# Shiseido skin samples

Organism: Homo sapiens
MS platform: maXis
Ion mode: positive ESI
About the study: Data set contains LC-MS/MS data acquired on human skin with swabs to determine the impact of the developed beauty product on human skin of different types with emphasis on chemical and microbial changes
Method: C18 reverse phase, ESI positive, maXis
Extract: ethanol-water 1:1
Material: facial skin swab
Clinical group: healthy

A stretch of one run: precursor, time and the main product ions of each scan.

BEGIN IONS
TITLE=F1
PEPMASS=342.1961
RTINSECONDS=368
105.034 7
163.073 14
164.998 7
183.066 10
186.223 8
209.048 10
215.038 11
233.102 8
239.006 5
250.060 5
252.170 6
253.145 8
264.913 8
276.889 4
280.197 14
281.192 8
294.177 5
294.863 6
296.295 23
297.293 5
298.206 47
302.828 5
305.195 7
314.880 7
316.212 50
316.273 9
317.212 10
324.182 26
324.232 9
334.234 16
340.417 11
342.193 100
END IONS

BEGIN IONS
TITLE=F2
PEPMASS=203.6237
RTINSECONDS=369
83.087 15
85.103 30
109.104 29
113.984 64
131.994 19
150.008 58
167.021 28
168.021 63
173.020 28
174.205 4
179.986 22
184.969 100
186.030 54
191.035 66
192.960 22
197.042 27
END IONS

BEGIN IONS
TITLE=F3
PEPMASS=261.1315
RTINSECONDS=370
163.113 3
175.125 7
182.937 12
193.944 8
215.090 8
227.868 2
239.146 8
248.936 10
249.066 7
261.131 100
END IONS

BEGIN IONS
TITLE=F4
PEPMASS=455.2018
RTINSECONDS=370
139.091 18
194.945 18
201.081 18
225.188 19
232.969 16
241.150 19
243.162 24
243.860 24
249.178 15
261.159 19
271.185 19
287.192 34
296.041 27
305.194 52
309.282 19
313.191 22
313.220 24
322.885 19
331.215 28
357.234 16
367.234 15
374.902 23
375.231 18
375.253 19
398.859 20
405.853 22
409.179 17
415.502 17
426.212 21
436.017 27
436.148 27
437.184 100
437.839 25
438.189 35
439.177 40
455.200 85
END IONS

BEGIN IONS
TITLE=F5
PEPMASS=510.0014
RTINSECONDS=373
113.060 16
117.093 18
121.083 24
133.085 39
164.107 27
189.041 22
221.077 16
252.092 16
309.293 25
312.113 16
321.933 17
326.860 29
354.305 20
356.132 23
368.870 20
371.160 16
389.279 18
411.763 17
436.800 24
439.142 15
453.963 17
473.984 20
487.869 23
492.657 17
492.835 20
493.499 18
498.489 75
499.494 22
507.294 20
507.500 100
507.986 24
END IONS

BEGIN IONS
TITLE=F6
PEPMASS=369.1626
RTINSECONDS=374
136.922 19
154.926 16
172.948 20
179.103 8
190.950 51
199.094 16
208.966 35
214.106 18
219.205 11
245.080 14
263.081 12
266.945 10
269.178 10
283.086 10
283.262 100
289.225 19
306.829 14
309.877 18
310.308 9
314.949 21
316.838 5
324.179 11
332.361 14
332.887 3
335.140 5
335.174 9
351.154 8
354.874 16
362.203 14
367.168 9
367.192 8
367.248 13
367.302 13
369.162 64
END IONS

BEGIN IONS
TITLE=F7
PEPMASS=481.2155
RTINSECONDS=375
109.106 11
196.907 12
207.066 7
222.048 10
223.142 11
243.163 29
250.134 11
261.175 9
269.178 9
285.101 13
286.210 9
292.102 9
292.344 13
293.146 7
307.716 10
314.217 8
324.015 11
331.821 11
333.218 8
371.790 7
375.246 9
376.239 7
383.180 21
386.149 11
401.252 16
402.349 8
403.828 11
409.981 13
419.261 15
420.258 12
437.206 7
444.827 7
454.001 8
464.475 9
478.958 11
481.210 100
END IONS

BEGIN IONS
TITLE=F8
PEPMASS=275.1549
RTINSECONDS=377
107.085 12
110.113 10
130.999 9
141.060 2
175.083 12
181.090 10
239.130 9
248.938 9
257.142 39
257.201 9
265.919 9
266.944 6
270.077 2
275.154 100
END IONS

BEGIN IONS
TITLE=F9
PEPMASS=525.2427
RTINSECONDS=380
232.933 28
243.166 20
248.916 25
263.196 22
276.892 20
279.185 23
281.260 21
284.142 19
292.904 30
299.933 21
303.825 21
304.873 31
323.394 41
323.895 31
332.898 25
344.339 25
350.901 30
365.197 20
366.873 19
369.767 22
374.817 20
378.830 21
381.189 22
382.235 23
401.256 23
401.357 22
410.849 21
423.257 24
434.113 36
488.812 23
496.961 27
502.749 30
506.825 37
515.053 30
522.319 45
525.241 100
END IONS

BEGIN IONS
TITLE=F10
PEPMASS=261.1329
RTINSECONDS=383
94.870 2
205.910 10
251.633 1
261.132 100
END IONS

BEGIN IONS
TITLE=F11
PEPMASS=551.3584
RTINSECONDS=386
89.081 2
195.038 2
201.167 3
239.189 2
245.067 3
257.244 3
263.889 3
269.243 2
272.164 2
288.151 4
301.090 2
335.836 2
349.903 2
350.848 3
368.872 3
370.889 2
373.857 2
410.829 3
411.798 2
418.334 3
438.855 2
452.133 3
481.248 4
490.336 2
503.791 2
527.316 2
527.479 3
528.260 3
528.324 2
531.449 2
533.882 2
541.970 3
543.167 3
548.315 4
549.837 3
551.354 100
END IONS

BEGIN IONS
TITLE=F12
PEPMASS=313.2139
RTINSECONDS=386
175.097 7
185.113 3
217.905 9
221.046 4
261.916 11
271.125 10
272.927 5
273.119 6
283.125 7
288.164 3
291.247 2
294.887 3
294.915 9
296.928 7
298.901 7
300.922 9
310.910 2
313.213 100
END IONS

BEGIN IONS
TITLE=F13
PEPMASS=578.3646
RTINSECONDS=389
89.058 5
107.085 4
123.115 4
134.090 4
209.144 5
211.134 4
219.117 4
247.207 5
254.146 4
259.086 7
280.247 5
299.130 4
335.154 4
350.278 4
353.829 4
365.144 4
395.333 6
409.166 5
431.796 7
460.298 7
462.267 4
466.786 4
475.183 4
489.316 4
505.268 6
525.125 4
538.490 5
552.253 6
554.789 7
575.353 15
575.847 10
576.359 7
576.416 11
578.363 100
END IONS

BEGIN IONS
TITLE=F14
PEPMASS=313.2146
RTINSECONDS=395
80.044 1
109.104 2
189.042 2
215.054 3
224.157 2
226.788 1
233.069 2
245.158 3
245.769 1
245.837 1
251.075 2
269.922 4
276.910 2
277.101 2
289.190 2
289.683 2
289.706 3
290.186 6
304.115 1
311.199 20
311.354 3
311.702 7
313.212 100
END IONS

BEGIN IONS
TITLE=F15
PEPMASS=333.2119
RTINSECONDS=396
97.102 3
181.014 3
189.041 4
205.095 4
207.054 6
208.058 4
211.138 3
227.175 1
227.898 1
231.058 2
233.063 2
243.178 2
251.078 6
252.083 3
253.906 3
261.166 2
267.853 3
273.220 2
274.061 3
277.090 4
294.893 3
298.897 3
302.374 2
303.116 3
311.206 10
311.693 7
312.199 3
312.811 3
315.162 2
321.090 2
321.122 9
328.920 2
331.225 8
331.267 2
333.211 100
END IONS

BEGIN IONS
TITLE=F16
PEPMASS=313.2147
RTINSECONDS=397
134.943 2
134.996 2
197.849 1
242.142 2
251.081 4
255.075 2
261.173 2
269.332 1
277.093 4
289.182 5
289.254 1
290.902 1
291.146 3
291.921 3
295.916 2
306.902 2
307.176 1
311.197 20
311.347 1
311.701 9
313.212 100
END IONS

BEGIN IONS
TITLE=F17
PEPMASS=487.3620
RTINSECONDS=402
105.073 16
107.083 7
123.118 9
145.104 6
187.116 10
217.189 6
235.111 8
240.119 11
277.089 9
290.888 9
293.122 9
297.274 6
302.155 6
317.357 8
318.880 9
336.801 7
337.125 11
352.181 8
389.848 7
398.907 11
399.866 7
409.213 11
411.851 7
413.182 5
413.218 6
429.835 8
431.836 14
441.266 7
441.836 10
442.346 7
445.823 13
452.814 11
467.347 7
484.285 12
485.336 31
487.359 100
END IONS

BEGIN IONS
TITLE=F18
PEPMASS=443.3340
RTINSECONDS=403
82.039 3
133.081 13
147.127 11
153.118 20
167.038 14
173.107 19
217.112 12
253.887 26
254.768 6
262.914 19
264.839 18
271.924 32
272.894 17
282.073 19
289.181 9
300.881 14
302.181 22
310.283 15
315.103 9
329.342 12
333.117 13
343.185 12
345.782 22
358.266 3
361.387 13
365.332 14
367.877 16
385.182 16
389.131 25
417.839 7
420.748 10
426.383 14
435.333 9
441.259 21
441.326 15
443.333 100
END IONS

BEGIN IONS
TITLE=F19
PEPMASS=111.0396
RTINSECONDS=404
88.020 59
99.013 10
100.032 100
END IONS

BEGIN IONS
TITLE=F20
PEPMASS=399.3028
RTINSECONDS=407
189.046 5
193.921 4
234.070 3
239.956 4
242.894 3
245.067 3
263.073 4
264.162 4
267.885 5
271.223 4
271.919 5
283.264 3
287.201 6
292.900 4
299.240 3
301.892 6
310.915 5
311.293 11
312.298 7
317.207 5
339.266 100
340.268 28
340.309 4
341.282 8
375.248 4
377.214 3
382.308 3
388.179 3
397.269 4
399.302 41
END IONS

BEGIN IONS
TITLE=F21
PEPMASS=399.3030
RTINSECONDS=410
131.087 8
173.131 2
182.076 8
187.152 8
207.052 6
216.910 5
247.873 7
257.878 9
279.127 8
283.263 21
284.265 7
292.897 8
301.909 26
311.296 100
311.358 5
312.297 36
330.246 5
338.340 9
339.231 4
339.267 20
340.264 11
351.135 6
353.327 8
368.876 12
379.687 3
380.871 8
381.235 6
387.879 9
395.156 8
END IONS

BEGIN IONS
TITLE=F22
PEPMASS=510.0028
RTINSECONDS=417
123.118 43
128.153 36
133.088 100
138.134 35
144.078 53
225.151 38
229.178 34
255.228 36
281.176 40
299.186 36
303.122 33
303.210 39
307.193 54
312.302 35
325.109 32
349.688 52
351.124 45
355.071 36
365.142 39
397.490 34
429.281 33
441.280 42
453.727 32
463.798 53
465.373 41
480.977 46
489.482 34
493.332 39
496.263 35
498.494 71
499.293 62
506.962 65
507.493 51
507.782 61
508.321 48
END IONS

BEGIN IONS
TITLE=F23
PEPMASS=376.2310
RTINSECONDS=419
135.119 10
136.006 11
143.100 15
145.100 3
162.110 6
182.071 5
207.052 4
211.061 17
219.045 8
219.154 3
221.046 14
253.853 3
257.116 19
263.083 10
277.101 9
281.892 13
283.264 11
284.266 9
290.999 6
293.085 3
295.252 8
296.260 5
298.904 8
307.121 18
314.846 11
331.216 16
341.208 12
350.862 12
351.145 9
353.302 3
357.423 8
357.868 16
368.880 9
373.715 14
376.227 100
END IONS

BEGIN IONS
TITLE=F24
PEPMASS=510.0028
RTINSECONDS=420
89.059 16
95.011 16
95.084 19
133.086 29
134.092 15
177.114 15
185.133 18
189.044 47
218.099 20
225.185 15
233.071 15
234.071 25
239.156 19
254.081 23
295.102 18
309.189 21
311.295 15
321.924 32
341.305 20
351.217 22
354.163 15
371.248 18
428.826 20
431.837 15
452.929 17
456.177 20
459.541 24
464.268 16
467.814 15
469.268 19
488.507 27
489.063 20
490.753 16
498.491 100
506.619 22
507.500 53
END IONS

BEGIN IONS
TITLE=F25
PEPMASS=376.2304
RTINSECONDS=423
123.121 20
160.058 22
161.881 15
207.067 16
217.043 10
230.052 13
244.149 12
247.058 2
259.913 12
285.270 9
292.961 9
293.067 11
294.885 18
296.261 10
308.192 29
312.879 14
323.845 20
329.881 21
338.133 9
357.236 13
357.276 14
358.897 18
362.367 19
374.300 2
376.227 100
END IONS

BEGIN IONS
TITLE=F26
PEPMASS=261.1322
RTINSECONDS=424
119.085 6
142.044 2
166.192 3
205.038 12
207.047 10
220.038 7
237.066 5
249.074 9
261.130 100
END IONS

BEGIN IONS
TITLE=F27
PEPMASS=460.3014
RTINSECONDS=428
89.061 5
115.076 4
133.094 6
134.089 3
142.173 3
163.028 4
184.115 3
189.042 5
210.110 5
227.983 4
283.034 3
283.259 3
297.157 5
325.256 6
353.383 4
378.807 4
380.295 3
383.299 5
389.844 6
400.274 5
402.220 3
403.254 3
406.131 7
416.697 4
419.229 4
427.292 5
428.268 6
430.330 3
433.852 4
442.348 3
457.293 5
457.313 7
457.791 16
458.343 13
458.794 7
460.300 100
END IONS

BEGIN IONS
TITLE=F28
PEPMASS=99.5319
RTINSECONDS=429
88.023 91
90.524 93
97.028 76
97.536 21
99.531 100
END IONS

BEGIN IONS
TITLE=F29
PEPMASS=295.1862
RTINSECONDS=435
145.050 6
154.054 18
163.026 4
175.023 5
176.068 52
189.040 2
207.051 3
226.947 3
238.059 4
263.078 10
279.023 2
281.096 8
283.263 6
284.269 4
293.273 5
295.184 100
END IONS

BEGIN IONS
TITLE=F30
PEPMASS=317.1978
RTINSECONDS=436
121.108 5
125.118 4
139.055 7
154.055 14
167.088 1
168.069 5
169.065 6
176.066 6
179.019 3
189.044 5
189.073 2
193.040 4
198.086 15
201.160 5
203.186 4
215.072 4
262.253 4
263.080 11
264.095 2
265.082 4
269.918 6
280.259 3
283.265 25
284.267 4
287.091 3
289.789 2
298.875 4
299.898 5
300.906 7
307.108 6
308.103 4
308.897 4
315.267 4
317.198 100
END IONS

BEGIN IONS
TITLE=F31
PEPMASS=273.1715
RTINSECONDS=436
90.061 4
112.992 5
132.044 10
154.058 66
155.025 6
183.912 9
189.061 9
201.042 4
207.055 5
219.055 19
223.049 4
227.103 3
233.156 4
237.072 6
238.066 5
251.156 7
263.080 18
271.191 4
273.170 100
END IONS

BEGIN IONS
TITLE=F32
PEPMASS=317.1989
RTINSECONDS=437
145.052 10
154.061 9
157.017 9
163.071 5
163.825 2
173.065 5
176.071 3
182.855 1
189.047 7
189.073 8
198.080 14
205.060 7
219.055 12
255.070 7
263.081 18
263.719 2
263.775 2
279.066 6
281.096 6
283.262 18
284.265 7
296.277 1
299.201 5
307.109 20
308.121 11
317.198 100
END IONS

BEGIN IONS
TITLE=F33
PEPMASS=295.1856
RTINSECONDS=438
95.087 13
111.086 8
145.014 5
154.055 9
167.063 6
175.063 8
176.068 48
189.048 11
207.057 4
219.054 7
233.153 4
237.062 2
263.082 21
266.947 2
268.947 7
276.927 5
280.746 2
281.092 9
283.262 32
284.276 6
295.184 100
END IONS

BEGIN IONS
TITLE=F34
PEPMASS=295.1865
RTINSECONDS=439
146.018 9
158.968 11
176.069 37
194.910 8
195.090 10
212.927 14
213.919 6
221.140 5
226.949 10
230.927 13
237.067 16
263.081 18
279.263 13
283.259 15
295.183 100
END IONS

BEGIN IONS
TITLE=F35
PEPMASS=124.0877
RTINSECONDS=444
107.558 2
124.086 100
END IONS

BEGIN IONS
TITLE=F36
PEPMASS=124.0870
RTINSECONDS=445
123.088 18
124.017 12
124.041 16
124.087 100
END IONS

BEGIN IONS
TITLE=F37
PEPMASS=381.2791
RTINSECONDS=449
85.062 14
118.084 14
197.139 12
227.144 10
251.058 16
252.101 12
263.095 15
277.096 12
323.331 13
327.163 2
359.880 12
363.305 10
381.280 100
END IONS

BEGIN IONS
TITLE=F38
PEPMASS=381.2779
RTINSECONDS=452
174.121 4
270.101 1
274.896 12
282.911 10
291.211 5
308.877 8
353.275 2
354.880 11
357.225 8
363.295 7
379.287 9
381.275 100
END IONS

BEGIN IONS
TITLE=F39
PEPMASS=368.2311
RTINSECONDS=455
99.019 12
160.058 14
175.023 12
218.105 17
226.102 12
235.113 14
237.067 6
261.055 8
311.265 9
311.292 34
324.319 13
324.759 3
346.360 10
355.144 12
359.352 13
368.232 100
END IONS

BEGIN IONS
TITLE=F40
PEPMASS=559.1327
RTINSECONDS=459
87.047 18
135.128 21
177.141 12
219.126 15
222.144 12
239.147 11
267.176 15
277.110 17
278.909 7
309.755 5
317.211 12
364.811 8
375.198 16
410.752 15
437.292 12
521.787 9
525.396 11
527.602 6
530.813 14
535.372 7
541.405 11
545.546 10
550.294 5
551.382 14
557.301 24
557.371 16
559.130 100
END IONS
